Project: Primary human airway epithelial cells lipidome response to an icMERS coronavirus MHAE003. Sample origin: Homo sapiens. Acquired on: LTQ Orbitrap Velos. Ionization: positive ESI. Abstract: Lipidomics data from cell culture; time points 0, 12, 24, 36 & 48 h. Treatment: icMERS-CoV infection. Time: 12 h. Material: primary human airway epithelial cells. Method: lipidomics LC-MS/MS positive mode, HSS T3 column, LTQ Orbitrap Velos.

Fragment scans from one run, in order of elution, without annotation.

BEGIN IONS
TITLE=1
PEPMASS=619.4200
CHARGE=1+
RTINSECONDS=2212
464.8394 6
502.5935 6
503.6787 7
506.5544 6
507.5924 8
515.8351 6
517.5817 8
519.6133 11
521.6349 6
529.7532 6
545.5651 16
546.6518 7
556.4853 9
559.7367 65
561.5787 32
562.6619 10
563.7052 13
574.9149 6
583.8206 16
600.7305 16
601.7191 100
602.8430 20
END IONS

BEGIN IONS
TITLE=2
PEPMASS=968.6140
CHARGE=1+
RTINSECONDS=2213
446.6656 2
464.5621 26
482.5543 7
626.7606 6
644.6096 4
670.6874 2
671.7767 2
788.8215 12
806.6647 20
828.5773 1
855.8862 2
856.9396 1
876.7230 1
883.8140 1
908.1908 2
950.8519 100
951.9004 3
END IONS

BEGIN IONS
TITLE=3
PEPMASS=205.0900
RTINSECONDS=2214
121.1150 19
123.1560 8
135.1185 62
136.0285 3
149.0865 100
149.8819 13
163.1903 52
189.2137 3
END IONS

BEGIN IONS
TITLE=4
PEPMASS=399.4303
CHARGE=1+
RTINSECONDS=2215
111.0777 3
129.1339 4
149.1016 4
199.1156 11
231.2874 7
243.2552 2
255.2812 18
256.1633 2
259.2949 3
273.2495 8
299.2919 100
300.1607 6
301.3604 3
322.7562 2
343.2145 21
344.1032 4
356.3451 7
380.7236 16
382.3138 20
END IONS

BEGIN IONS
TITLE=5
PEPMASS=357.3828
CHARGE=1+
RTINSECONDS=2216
95.0324 6
99.1209 8
133.1719 7
135.0713 9
151.9322 10
153.1663 5
161.1853 6
213.0490 5
231.2317 31
257.2710 9
269.2109 22
283.3549 9
313.2307 100
329.3518 6
349.3751 21
END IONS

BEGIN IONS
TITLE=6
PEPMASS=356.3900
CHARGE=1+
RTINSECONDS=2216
104.0412 100
108.8779 14
113.1455 13
177.2010 14
185.1604 53
188.1947 55
213.0461 29
221.2788 23
243.1819 31
254.3119 24
267.3313 54
269.1141 29
279.3383 16
283.3251 14
295.3551 42
297.3540 34
298.7182 11
299.3538 11
301.8157 73
308.8473 20
321.3388 47
328.3673 41
END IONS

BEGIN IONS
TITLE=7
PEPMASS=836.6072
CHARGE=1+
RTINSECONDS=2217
199.2038 2
227.9400 56
359.4077 6
443.4586 4
469.7236 2
487.5153 22
513.6550 2
531.5192 7
593.5859 3
637.7017 3
651.8233 5
653.7995 3
694.6443 6
695.7927 2
734.7471 2
749.7097 3
759.7363 3
776.6638 2
777.7600 14
818.1302 6
819.0071 17
819.8148 100
END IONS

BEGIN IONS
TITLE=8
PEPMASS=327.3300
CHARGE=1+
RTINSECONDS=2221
107.8496 17
123.1492 20
146.1621 11
153.1533 18
165.0861 21
175.1677 15
184.0322 30
207.2178 17
208.0880 11
221.1855 59
239.2921 14
242.2455 16
249.1849 22
251.1423 100
251.7512 11
253.3013 59
280.7073 21
286.0945 35
291.7234 39
299.3571 27
311.7243 71
318.8951 51
END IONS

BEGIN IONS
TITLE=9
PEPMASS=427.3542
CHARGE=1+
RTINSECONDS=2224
129.1530 24
189.2011 20
212.2409 38
259.2691 42
269.3378 83
269.9434 12
287.3246 18
327.3976 65
341.0436 14
353.2646 11
366.7614 12
369.4514 23
371.4518 100
397.4669 26
END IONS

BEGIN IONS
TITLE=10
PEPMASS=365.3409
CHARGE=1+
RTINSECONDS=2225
95.0857 54
97.1013 36
109.1013 89
111.1169 31
113.0598 85
123.0805 38
123.1169 81
127.0754 28
137.0961 38
137.1325 68
141.0910 24
151.1119 22
151.1482 54
155.1066 34
165.1273 18
165.1637 30
169.1223 19
179.1430 24
179.1794 19
197.1537 20
347.3307 27
365.3391 100
END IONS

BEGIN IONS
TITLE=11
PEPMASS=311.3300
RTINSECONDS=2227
111.1060 100
135.1480 22
157.1800 16
185.2332 86
233.2950 36
254.1837 62
270.8703 39
END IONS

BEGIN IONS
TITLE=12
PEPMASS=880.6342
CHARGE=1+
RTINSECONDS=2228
111.0442 2
171.1382 11
227.2009 100
283.2636 13
END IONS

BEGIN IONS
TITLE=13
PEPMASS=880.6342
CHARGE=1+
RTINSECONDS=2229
227.2121 100
227.8472 10
283.3308 17
575.5699 1
768.8799 1
793.7198 1
862.7329 4
863.7864 12
END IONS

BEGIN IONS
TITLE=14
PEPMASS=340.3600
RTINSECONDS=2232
97.0835 26
109.1499 25
116.1009 23
154.0294 19
226.2778 24
277.3239 22
281.3362 16
293.3243 29
304.3509 100
313.3556 25
324.3885 28
END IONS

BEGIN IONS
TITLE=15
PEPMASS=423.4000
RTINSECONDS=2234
95.1339 1
108.1452 5
111.1362 1
123.1284 4
125.1192 1
137.1500 4
140.1656 100
151.1610 1
153.1542 1
165.2107 2
237.2432 1
255.3024 4
324.3912 1
367.4509 35
378.3768 1
395.4583 1
406.4761 11
407.5020 1
END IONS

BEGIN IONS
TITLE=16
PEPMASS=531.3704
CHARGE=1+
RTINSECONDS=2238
457.4320 8
471.4893 2
474.5587 2
475.4622 7
485.6930 2
486.5526 2
495.4364 2
513.4987 100
514.5786 5
END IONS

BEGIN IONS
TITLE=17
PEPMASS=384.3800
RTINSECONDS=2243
97.1048 4
103.1075 14
125.1304 2
154.1965 2
175.1313 12
240.1635 1
254.2453 2
255.2328 2
258.3022 2
270.3271 3
298.3658 100
299.0324 7
314.3631 2
327.3003 5
335.0327 2
337.3442 13
348.4034 5
353.7043 3
355.4395 3
367.4332 30
368.1919 2
369.4186 8
END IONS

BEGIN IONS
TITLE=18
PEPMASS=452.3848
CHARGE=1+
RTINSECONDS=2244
140.1478 18
141.1812 4
169.1965 9
171.2227 6
186.2396 22
312.1634 4
317.3597 24
378.4455 14
392.4794 19
393.4739 5
395.4262 7
396.4069 13
407.4795 19
408.4353 8
419.6797 4
433.4980 36
435.4585 100
437.6529 6
END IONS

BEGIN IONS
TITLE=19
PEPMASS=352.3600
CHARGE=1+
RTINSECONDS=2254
98.0723 8
124.1489 7
156.1804 27
180.0854 8
184.2148 51
193.2478 8
194.1034 7
212.2572 75
226.2513 100
250.2780 4
255.2455 8
278.3201 7
283.1036 5
297.3496 7
309.3260 5
333.6844 11
END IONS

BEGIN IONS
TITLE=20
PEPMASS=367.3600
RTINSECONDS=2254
95.1278 41
97.1042 41
109.1347 60
111.1301 86
125.1621 69
137.1373 90
149.1851 81
153.1524 35
157.1642 30
165.0919 37
181.1028 41
191.2368 80
212.2412 27
227.2487 38
240.2849 49
296.3577 37
309.3536 45
310.3585 46
311.3594 100
335.2984 33
336.4034 54
350.4200 48
END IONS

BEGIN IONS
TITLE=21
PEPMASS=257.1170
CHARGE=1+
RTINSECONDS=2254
201.0547 18
257.1173 100
END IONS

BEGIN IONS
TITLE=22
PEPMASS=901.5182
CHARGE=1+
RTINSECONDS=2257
339.3993 9
413.3683 4
575.7274 79
640.7013 8
641.6816 100
716.8998 19
751.8344 5
755.9200 5
781.6454 7
787.9006 6
788.9468 24
789.9961 19
801.9158 5
803.9253 10
816.6655 16
840.9294 5
841.7753 17
843.7990 5
865.9297 7
867.7725 7
882.9492 8
883.8885 49
END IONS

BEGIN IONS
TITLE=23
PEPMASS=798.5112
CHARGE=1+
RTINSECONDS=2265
184.1160 67
184.8877 12
390.6703 12
590.9220 7
613.8573 14
652.6801 6
656.7737 6
657.9655 21
685.8491 11
686.8199 17
713.1821 6
713.8176 12
735.8738 6
739.1019 21
739.8398 34
740.8014 18
754.8020 8
763.0199 11
763.8544 8
764.9082 30
780.7638 100
781.7084 13
END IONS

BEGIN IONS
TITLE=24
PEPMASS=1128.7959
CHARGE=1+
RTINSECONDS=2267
227.2073 17
255.2823 100
271.2575 3
299.3307 3
315.3074 2
359.3052 4
381.3926 1
387.3411 4
393.2847 1
403.4614 1
487.5703 2
515.4982 2
531.5303 2
557.6402 2
559.6595 2
603.6443 1
619.7097 2
735.7076 1
857.7969 3
885.8627 1
1111.1243 4
1112.1335 29
END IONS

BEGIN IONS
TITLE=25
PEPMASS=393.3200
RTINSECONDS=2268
95.0857 3
97.1013 2
109.0650 1
109.1013 5
111.1170 2
123.1169 5
137.1324 2
151.1481 2
165.1638 1
197.1326 1
201.1638 4
215.1796 4
251.1793 2
253.1954 29
307.2430 1
309.2579 100
335.3313 2
337.2525 4
351.3628 2
365.3207 6
375.3718 2
393.3141 20
END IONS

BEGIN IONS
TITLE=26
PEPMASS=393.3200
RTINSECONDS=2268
137.1646 2
151.1902 2
179.2282 1
201.2378 1
225.2753 2
323.3868 1
337.3991 14
363.8431 1
365.4456 100
366.3607 2
374.4181 3
376.4128 15
END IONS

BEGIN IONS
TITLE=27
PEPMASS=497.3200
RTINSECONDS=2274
441.4320 100
442.0650 10
END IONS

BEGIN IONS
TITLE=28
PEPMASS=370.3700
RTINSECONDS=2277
95.0852 2
97.1014 2
99.1171 1
100.0394 3
111.1173 1
123.1170 2
282.3155 2
296.2949 12
296.3309 5
298.3118 2
310.3458 4
323.3302 1
324.3636 1
326.3418 3
328.3581 2
340.3579 5
352.3574 100
370.3700 69
END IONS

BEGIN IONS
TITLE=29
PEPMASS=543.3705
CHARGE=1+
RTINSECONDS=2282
337.3612 6
417.7089 3
426.6560 5
431.4883 5
443.7048 3
455.6922 3
467.4492 3
469.5368 8
480.5376 5
482.6652 4
484.7169 4
486.5758 9
487.4879 100
488.4023 3
498.5843 47
506.7411 3
507.6672 6
508.4455 3
511.6736 3
524.6951 35
525.6437 88
526.5709 17
END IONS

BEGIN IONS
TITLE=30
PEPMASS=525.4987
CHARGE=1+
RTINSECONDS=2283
181.2329 3
255.2105 17
399.4154 3
411.4661 3
449.6900 3
451.3724 4
463.7359 4
465.3771 20
466.6598 4
467.4953 15
469.4953 20
478.7649 4
479.5732 7
480.5534 10
481.6596 3
490.6791 7
495.7608 6
507.5185 100
508.4853 39
509.2302 7
510.8189 4
516.8470 3
END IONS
